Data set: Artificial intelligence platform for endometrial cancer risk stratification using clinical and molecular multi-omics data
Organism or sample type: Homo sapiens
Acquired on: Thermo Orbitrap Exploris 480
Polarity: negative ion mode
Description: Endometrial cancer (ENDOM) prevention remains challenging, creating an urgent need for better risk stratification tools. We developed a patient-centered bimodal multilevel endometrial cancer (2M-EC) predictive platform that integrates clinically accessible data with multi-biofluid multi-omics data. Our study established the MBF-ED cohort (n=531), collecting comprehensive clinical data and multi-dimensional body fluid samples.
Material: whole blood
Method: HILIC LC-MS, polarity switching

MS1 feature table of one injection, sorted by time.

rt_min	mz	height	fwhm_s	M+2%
4.21	583.256	1.4e6	7	-
4.21	174.017	6.6e5	8	-
4.22	197.808	3.0e6	3	-
4.22	195.811	2.5e6	3	-
4.22	263.059	2.4e6	3	-
4.22	199.805	1.5e6	3	-
4.22	129.019	1.4e6	3	-
4.22	294.036	1.3e6	3	-
4.22	640.346	6.6e5	8	-
4.22	642.362	5.0e5	7	-
4.24	481.245	1.2e6	6	-
4.24	550.246	9.3e5	5	-
4.24	269.055	7.9e5	10	-
4.24	249.186	7.1e5	7	-
4.24	230.067	6.8e5	20	-
4.24	200.061	6.7e5	8	-
4.24	165.019	5.8e5	9	-
4.25	263.628	4.9e6	7	-
4.25	89.028	4.2e6	5	-
4.25	528.264	3.4e6	7	6
4.25	201.058	3.0e6	7	-
4.25	638.331	1.6e6	7	-
4.25	215.054	1.5e6	7	-
4.25	101.024	7.5e5	21	-
4.25	185.043	4.6e5	7	-
4.26	116.929	9.2e5	19	-
4.26	614.331	6.2e5	7	-
4.27	284.268	5.4e5	70	-
4.27	99.009	5.2e5	11	-
4.27	288.966	4.6e5	7	-
4.28	149.046	1.3e6	7	-
4.29	194.046	4.5e5	8	-
4.30	153.031	2.7e6	8	-
4.30	73.029	1.3e6	3	-
4.30	312.127	1.1e6	5	21
4.30	343.140	1.0e6	7	-
4.30	525.035	1.0e6	5	-
4.30	515.286	7.0e5	5	-
4.30	313.120	6.6e5	5	-
4.30	215.067	5.2e5	11	-
